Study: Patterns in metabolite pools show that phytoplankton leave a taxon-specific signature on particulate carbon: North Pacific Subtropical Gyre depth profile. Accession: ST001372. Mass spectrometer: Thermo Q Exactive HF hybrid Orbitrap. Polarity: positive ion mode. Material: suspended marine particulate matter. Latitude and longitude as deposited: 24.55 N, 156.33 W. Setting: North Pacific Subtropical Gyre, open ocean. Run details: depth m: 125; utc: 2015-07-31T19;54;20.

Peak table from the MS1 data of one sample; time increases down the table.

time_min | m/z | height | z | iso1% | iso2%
4.17 | 115.558 | 5.8e4 | - | - | -
4.17 | 180.574 | 4.8e4 | - | - | -
4.17 | 371.220 | 4.2e4 | - | - | -
4.17 | 94.546 | 6.4e5 | - | - | -
4.17 | 192.062 | 6.2e5 | - | - | -
4.17 | 224.012 | 5.4e5 | - | - | -
4.17 | 152.036 | 4.1e5 | - | - | -
4.17 | 114.559 | 3.1e5 | - | - | -
4.17 | 132.531 | 2.5e5 | - | - | -
4.17 | 159.969 | 1.7e5 | - | - | -
4.17 | 111.969 | 1.4e5 | - | - | -
4.17 | 170.961 | 1.3e5 | - | - | -
4.17 | 226.012 | 1.1e5 | - | - | -
4.17 | 211.988 | 1.1e5 | - | - | -
4.17 | 128.020 | 1.0e5 | - | - | -
4.17 | 142.052 | 9.5e4 | - | - | -
4.17 | 97.515 | 8.3e4 | - | - | -
4.17 | 169.046 | 8.3e4 | - | - | -
4.17 | 110.009 | 8.2e4 | - | - | -
4.17 | 194.060 | 7.9e4 | - | - | -
4.17 | 99.513 | 6.9e4 | - | - | -
4.17 | 373.245 | 4.9e4 | - | - | -
4.18 | 141.007 | 7.2e4 | - | - | -
4.18 | 257.136 | 7.0e4 | - | - | -
4.18 | 90.009 | 5.7e4 | - | - | -
4.18 | 214.984 | 5.0e4 | - | - | -
4.18 | 112.520 | 4.8e4 | - | - | -
4.18 | 181.015 | 1.5e5 | - | - | -
4.18 | 184.030 | 1.3e5 | - | - | -
4.18 | 143.049 | 1.1e5 | - | - | -
4.18 | 320.724 | 9.8e4 | - | - | -
4.18 | 180.575 | 6.4e4 | - | - | -
4.18 | 111.520 | 6.0e4 | - | - | -
4.18 | 345.153 | 4.4e4 | - | - | -
4.19 | 125.038 | 6.1e5 | - | - | -
4.19 | 124.041 | 5.3e5 | - | - | -
4.19 | 215.980 | 5.2e5 | - | - | -
4.19 | 158.986 | 4.1e5 | - | - | -
4.19 | 141.959 | 3.7e5 | - | - | -
4.19 | 182.033 | 3.5e5 | - | - | -
4.19 | 184.986 | 3.4e5 | - | - | -
4.19 | 165.068 | 3.3e5 | - | - | -
4.19 | 141.984 | 2.7e5 | - | - | -
4.19 | 110.519 | 2.2e5 | - | - | -
4.19 | 215.983 | 1.8e5 | - | - | -
4.19 | 124.044 | 1.7e5 | - | - | -
4.19 | 186.981 | 1.4e5 | - | - | -
4.19 | 111.522 | 1.3e5 | - | - | -
4.19 | 183.986 | 1.2e5 | - | - | -
4.19 | 146.981 | 9.6e4 | - | - | -
4.19 | 212.986 | 6.7e4 | - | - | -
4.19 | 117.960 | 6.5e4 | - | - | -
4.19 | 114.965 | 6.0e4 | - | - | -
4.19 | 302.914 | 5.4e4 | - | - | -
4.19 | 95.546 | 5.4e4 | - | - | -
4.19 | 171.960 | 5.1e4 | - | - | -
4.19 | 160.984 | 5.1e4 | - | - | -
4.22 | 123.049 | 3.5e5 | - | - | -
4.22 | 272.186 | 4.3e4 | - | - | -
4.23 | 244.092 | 6.3e4 | - | - | -
4.23 | 171.102 | 4.8e4 | - | - | -
4.23 | 405.136 | 2.2e5 | - | - | -
4.23 | 252.080 | 2.1e5 | 2 | 19 | -
4.23 | 384.162 | 1.6e5 | - | - | -
4.23 | 382.150 | 1.3e5 | - | - | -
4.23 | 260.067 | 8.1e4 | - | - | -
4.23 | 417.159 | 5.0e4 | - | - | -
4.23 | 239.553 | 4.3e4 | - | - | -
4.24 | 465.231 | 6.9e5 | 1 | 22 | -
4.24 | 377.146 | 6.1e4 | - | - | -
4.24 | 344.870 | 6.0e4 | 3 | 60 | -
4.24 | 231.567 | 5.3e4 | - | - | -
4.24 | 527.265 | 4.9e4 | - | - | -
4.25 | 443.249 | 4.6e5 | 1 | 19 | -
4.25 | 488.307 | 3.7e5 | 1 | 21 | -
4.25 | 440.213 | 6.1e4 | - | - | -
4.27 | 141.047 | 6.1e5 | - | - | -
4.27 | 127.039 | 5.2e5 | - | - | -
4.27 | 231.116 | 1.9e5 | - | - | -
4.27 | 111.044 | 1.3e5 | - | - | -
4.27 | 153.055 | 9.9e4 | - | - | -
4.27 | 126.055 | 9.9e4 | - | - | -
4.27 | 171.102 | 6.3e4 | - | - | -
4.27 | 132.102 | 6.1e4 | - | - | -
4.27 | 144.066 | 5.3e4 | - | - | -
4.27 | 191.164 | 5.1e4 | - | - | -
4.27 | 173.117 | 4.6e4 | - | - | -
4.27 | 131.071 | 4.3e4 | - | - | -
4.30 | 197.020 | 5.9e4 | - | - | -
4.30 | 111.021 | 5.9e5 | - | - | -
4.31 | 156.991 | 5.7e5 | - | - | -
4.31 | 142.052 | 6.2e4 | - | - | -
4.31 | 375.232 | 6.1e4 | - | - | -
4.33 | 216.096 | 9.1e4 | - | - | -
4.33 | 180.575 | 5.8e4 | - | - | -
4.33 | 392.240 | 5.6e4 | - | - | -
4.33 | 156.991 | 6.5e5 | - | - | -
4.33 | 197.020 | 6.1e4 | - | - | -
4.33 | 123.046 | 5.9e4 | - | - | -
4.33 | 214.986 | 5.6e4 | - | - | -
